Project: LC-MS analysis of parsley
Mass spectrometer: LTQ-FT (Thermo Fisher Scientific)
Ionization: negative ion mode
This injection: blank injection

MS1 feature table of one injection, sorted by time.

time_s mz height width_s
13 650.0035 1.2e3 47
21 581.5840 1.4e3 39
27 649.9912 9.3e2 14
40 581.6032 1.5e3 20
40 650.0270 1.3e3 26
40 613.9150 9.7e2 23
40 690.6531 8.5e2 34
45 1381.2637 9.0e2 28
48 526.2015 9.6e2 39
51 650.0102 1.0e3 24
56 526.2137 9.0e2 15
58 526.2094 1.4e3 39
58 581.5982 1.3e3 15
58 480.4542 9.2e2 15
58 613.9076 8.2e2 18
61 581.6087 9.0e2 29
61 736.6906 8.9e2 28
69 649.9924 9.1e2 26
72 526.1775 8.9e2 28
74 526.1654 1.3e3 18
80 526.1856 9.7e2 16
82 581.5500 1.5e3 24
82 613.8555 9.8e2 18
85 649.9842 8.7e2 18
87 581.5695 1.1e3 32
90 581.5566 1.2e3 14
90 649.9724 1.1e3 16
90 1381.1596 9.1e2 24
95 581.5818 1.4e3 11
95 649.9996 1.2e3 19
95 613.8917 9.0e2 27
98 736.6695 8.6e2 16
106 581.6134 9.8e2 26
111 581.6037 1.4e3 23
111 650.0266 1.3e3 33
111 480.4620 9.0e2 21
111 736.6950 8.8e2 33
119 526.2171 1.3e3 23
119 613.9185 1.0e3 20
119 690.6559 8.5e2 18
134 526.1918 1.3e3 31
134 480.4375 1.0e3 70
137 581.5765 1.4e3 10
137 613.8898 9.8e2 46
137 736.6647 9.0e2 44
137 1381.2169 8.6e2 41
142 480.4434 8.5e2 28
145 581.5817 1.4e3 59
150 650.0004 1.2e3 41
154 581.5902 1.4e3 79
154 650.0111 1.2e3 79
154 613.8995 8.2e2 21
160 613.8996 9.4e2 74
160 480.4473 8.7e2 71
163 649.9844 1.1e3 18
168 581.6069 1.2e3 18
168 650.0297 1.1e3 21
168 613.9192 8.6e2 13
168 480.4607 8.1e2 10
180 690.6350 8.1e2 56
188 650.0289 1.1e3 18
201 526.1976 1.3e3 43
201 1381.2369 9.1e2 76
206 581.6043 1.3e3 20
206 613.9073 8.5e2 40
216 526.1959 9.6e2 17
216 736.6769 8.3e2 79
218 526.2039 1.1e3 53
218 552.5130 7.9e2 81
220 650.0191 1.2e3 30
223 736.6879 8.4e2 40
226 526.2120 1.1e3 35
226 650.0252 9.3e2 15
233 581.6177 1.4e3 18
233 526.2257 1.3e3 26
233 650.0417 1.2e3 23
233 480.4684 1.0e3 20
233 613.9294 9.2e2 23
233 1381.2802 9.0e2 26
236 581.6105 1.4e3 31
236 736.7025 9.1e2 21
236 552.5286 8.4e2 26
238 650.0319 1.3e3 28
238 480.4615 9.7e2 28
238 613.9187 9.5e2 18
238 690.6576 8.1e2 31
241 526.1908 1.3e3 18
251 581.5997 1.2e3 20
251 526.2095 1.2e3 18
251 480.4482 8.6e2 57
254 650.0182 9.9e2 23
264 526.1878 1.1e3 30
264 613.8878 8.9e2 20
266 649.9833 1.2e3 22
266 526.1767 1.2e3 15
266 613.8749 9.1e2 20
274 526.2128 9.1e2 13
279 581.5862 1.4e3 63
284 649.9969 9.3e2 15
284 526.1898 9.3e2 13
286 613.8950 9.5e2 47
286 552.5068 8.2e2 34
289 526.2036 1.2e3 36
289 613.9045 8.9e2 28
294 526.2184 8.1e2 10
299 526.1976 1.4e3 51
301 736.6449 1.7e3 12
301 526.1661 1.1e3 19
301 480.4296 9.7e2 32
301 441.9914 9.3e2 21
301 441.9981 8.8e2 18
304 526.1848 1.4e3 23
308 190.9280 2.7e3 14
308 581.5682 8.9e2 24
315 552.5171 8.6e2 44
320 581.5806 1.4e3 8
320 650.0025 1.3e3 34
320 526.1928 1.2e3 30
320 480.4387 9.4e2 13
320 613.8911 8.9e2 13
320 736.6648 8.1e2 29
325 581.6050 1.3e3 15
325 526.2152 1.1e3 19
325 480.4578 8.5e2 24
330 480.4510 1.0e3 27
333 581.5899 9.5e2 22
333 650.0131 8.3e2 27
335 581.5762 1.3e3 14
335 526.1852 1.3e3 22
335 649.9937 1.2e3 14
344 581.5970 1.4e3 35
344 480.4520 1.1e3 19
344 736.6842 9.3e2 35
355 613.9143 8.6e2 26
355 736.6929 8.1e2 20
357 526.1933 9.5e2 7
362 581.6039 1.2e3 21
362 526.2147 1.1e3 26
367 650.0058 1.1e3 21
367 650.0174 1.0e3 15
367 1381.2400 8.2e2 26
375 581.5662 1.3e3 13
375 649.9866 1.2e3 13
375 526.1812 1.1e3 13
375 480.4275 8.8e2 15
375 613.8762 8.2e2 15
378 736.6466 8.6e2 13
378 1381.1766 8.3e2 13
381 649.9797 1.1e3 15
381 613.8710 8.4e2 23
381 480.4234 7.9e2 36
388 526.1956 9.9e2 39
393 1381.2293 9.0e2 77
395 480.4462 1.1e3 65
398 581.5963 1.4e3 16
398 650.0178 1.2e3 19
398 613.9067 9.8e2 16
398 552.5166 7.9e2 34
414 581.6066 1.3e3 10
414 650.0307 1.2e3 18
414 526.2168 1.2e3 21
414 613.9190 8.9e2 31
419 736.6996 8.0e2 23
424 336.8586 9.3e2 21
424 307.8560 8.5e2 13
437 581.5876 1.5e3 47
437 650.0084 1.2e3 70
437 613.8974 1.0e3 42
437 690.6323 8.2e2 42
445 480.4520 9.0e2 41
448 581.5980 1.3e3 16
450 526.2143 1.2e3 20
463 581.5779 1.3e3 18
463 526.1825 1.1e3 23
463 649.9935 1.0e3 15
463 480.4290 8.0e2 18
465 613.8851 8.1e2 18
468 613.9072 1.0e3 28
468 690.6446 7.9e2 38
471 581.5983 1.4e3 38
471 650.0187 1.3e3 25
471 526.2076 1.2e3 18
471 1381.2503 8.6e2 12
481 581.5896 1.3e3 29
481 526.2009 1.1e3 25
481 736.6778 8.2e2 43
481 613.8999 8.2e2 19
484 1381.2375 8.3e2 15
487 336.8587 1.9e3 11
487 190.9286 9.9e2 17
487 307.8558 9.3e2 22
487 190.9279 8.9e2 16
490 650.0212 1.1e3 16
505 526.2154 1.2e3 24
505 650.0300 1.1e3 16
505 613.9168 8.9e2 16
505 480.4606 8.6e2 10
508 613.8840 8.3e2 15
510 581.5762 1.2e3 18
510 526.1874 1.0e3 36
510 480.4335 8.2e2 13
513 581.5644 9.9e2 13
513 649.9796 9.4e2 8
513 526.1755 8.5e2 10
518 613.8962 8.8e2 26
521 650.0079 1.1e3 21
523 480.4477 9.1e2 39
529 613.9045 8.1e2 37
532 581.5949 1.3e3 27
532 650.0155 1.1e3 39
542 526.1773 1.1e3 18
548 526.2001 1.3e3 18
548 736.6753 9.1e2 19
550 650.0039 1.3e3 21
550 1381.2170 8.9e2 27
553 581.5827 1.4e3 24
553 613.8924 9.8e2 21
553 480.4400 9.6e2 15
553 690.6247 8.4e2 21
553 552.5044 8.1e2 21
569 526.2114 1.3e3 47
569 480.4559 8.4e2 26
569 736.6926 8.2e2 34
581 613.8829 9.3e2 29
581 736.6536 9.1e2 36
584 480.4350 9.5e2 21
590 649.9749 8.8e2 11
590 581.5560 8.6e2 16
595 581.5997 1.2e3 12
595 736.6890 8.1e2 18
617 408.7884 3.6e3 17
617 340.8357 1.7e3 17
617 307.8560 1.3e3 13
617 336.8772 1.1e3 17
617 352.8535 9.8e2 22
617 146.9384 9.0e2 13
621 190.9280 3.2e3 28
631 594.8629 3.3e3 13
631 581.5844 3.2e3 17
631 650.0030 3.1e3 17
631 650.8683 3.0e3 13
631 526.8672 3.0e3 17
631 514.8937 2.7e3 17
631 575.8638 2.4e3 21
631 1381.2232 2.2e3 27
631 730.8396 2.1e3 11
631 613.8956 2.1e3 24
631 537.9008 2.0e3 17
631 526.8766 2.0e3 17
631 690.6303 1.8e3 34
631 322.9045 1.8e3 17
631 458.8794 1.8e3 17
631 1104.9914 1.7e3 31
631 439.8888 1.7e3 21
631 850.0025 1.5e3 21
631 300.9322 1.5e3 21
631 602.8717 1.5e3 11
631 436.9073 1.4e3 17
631 847.8131 1.2e3 13
631 446.9058 1.2e3 17
631 630.8867 1.2e3 11
631 371.9013 1.1e3 21
631 789.2899 1.1e3 17
631 1227.7622 1.1e3 24
631 1004.5417 1.1e3 31
631 322.9141 1.1e3 21
631 409.2644 1.0e3 27
631 920.8293 9.5e2 27
631 381.0422 9.1e2 21
631 378.9183 8.6e2 30
631 409.2695 8.5e2 30
631 254.9173 8.5e2 17
633 1132.7972 4.1e3 11
633 589.4000 4.1e3 11
633 623.3932 4.0e3 11
633 964.8356 3.7e3 13
633 1098.8036 3.5e3 11
633 594.8550 3.4e3 13
633 1200.7842 3.4e3 13
633 614.7450 3.4e3 13
633 962.2547 3.3e3 17
633 612.6513 3.1e3 17
633 562.9564 3.1e3 17
633 581.6076 3.0e3 24
633 517.7211 2.9e3 17
633 650.0235 2.9e3 17
633 519.2156 2.9e3 17
633 750.2111 2.8e3 17
633 526.2042 2.8e3 24
633 959.6876 2.7e3 17
633 643.8512 2.7e3 17
633 1268.7733 2.7e3 11
633 967.4302 2.7e3 17
633 646.8569 2.7e3 13
633 763.8437 2.6e3 11
633 747.0952 2.6e3 17
633 650.0138 2.6e3 24
633 562.0769 2.6e3 17
633 561.2001 2.5e3 13
633 605.8883 2.5e3 13
633 662.8500 2.5e3 11
633 368.9619 2.5e3 13
633 736.6733 2.4e3 21
633 748.6499 2.4e3 17
633 1124.1265 2.3e3 21
633 736.6892 2.3e3 17
633 844.8735 2.3e3 13
633 560.3259 2.3e3 13
633 798.8145 2.2e3 11
633 711.8385 2.2e3 17
633 895.3430 2.2e3 11
633 677.0277 2.1e3 17
633 673.8760 2.1e3 13
633 714.8432 2.1e3 11
633 578.8695 2.1e3 11
633 610.5716 2.1e3 13
633 718.8553 2.0e3 13
633 847.0756 2.0e3 13
633 690.6476 2.0e3 21
633 613.9097 2.0e3 17
633 1105.0203 2.0e3 21
633 480.4484 2.0e3 13
633 390.8921 1.9e3 17
633 300.9743 1.9e3 11
633 850.0230 1.9e3 24
633 481.1375 1.9e3 17
633 518.8413 1.8e3 13
633 730.8269 1.8e3 13
633 614.9042 1.8e3 10
633 675.7559 1.8e3 17
633 866.8020 1.8e3 11
633 552.5308 1.8e3 24
633 846.0793 1.7e3 17
633 779.8248 1.7e3 13
633 673.2267 1.7e3 17
633 839.1713 1.7e3 17
633 966.1317 1.6e3 11
633 1125.8848 1.6e3 13
633 469.9134 1.6e3 13
633 563.8388 1.6e3 17
633 510.8820 1.5e3 13
633 518.4672 1.5e3 13
633 552.5218 1.4e3 24
633 483.0758 1.4e3 13
633 552.5147 1.4e3 24
633 752.8214 1.3e3 11
633 482.1045 1.3e3 17
633 409.2747 1.3e3 31
633 741.8623 1.3e3 13
633 442.8943 1.3e3 13
633 235.9256 1.3e3 27
633 390.9016 1.2e3 17
633 698.8756 1.2e3 13
633 674.4887 1.2e3 13
633 409.2827 1.2e3 24
633 561.6381 1.2e3 13
633 480.4948 1.2e3 13
633 616.8474 1.2e3 11
633 876.8208 1.2e3 10
633 518.0938 1.1e3 13
633 820.8068 1.1e3 13
633 334.8615 1.1e3 14
633 671.9692 1.1e3 13
633 381.0484 1.1e3 21
633 519.5905 1.1e3 13
633 517.3491 1.1e3 13
633 562.5162 1.0e3 13
633 480.1743 1.0e3 21
633 559.4543 9.7e2 21
633 684.8336 9.7e2 13
633 450.5085 9.4e2 21
633 581.6216 9.4e2 10
633 1112.5733 8.9e2 10
633 448.2629 8.8e2 14
633 547.8689 8.4e2 13
633 314.9327 8.4e2 13
633 502.2877 8.3e2 27
633 356.4650 8.2e2 17
633 425.0157 8.2e2 21
633 745.5471 8.1e2 24
635 938.7895 4.2e3 10
635 536.8844 4.0e3 14
635 740.8462 3.8e3 10
635 672.8590 3.6e3 13
635 661.8627 3.5e3 11
635 581.5954 3.2e3 17
635 468.8968 3.0e3 14
635 526.2112 2.9e3 13
635 582.8812 2.7e3 17
635 507.8764 2.6e3 21
635 516.9771 2.5e3 17
635 695.8555 2.4e3 11
635 729.8489 2.4e3 11
635 1120.6238 2.4e3 17
635 797.8371 2.3e3 17
635 786.8419 2.2e3 13
635 1006.7779 2.1e3 13
635 808.8343 2.0e3 10
635 480.4582 2.0e3 21
635 1127.6497 1.9e3 13
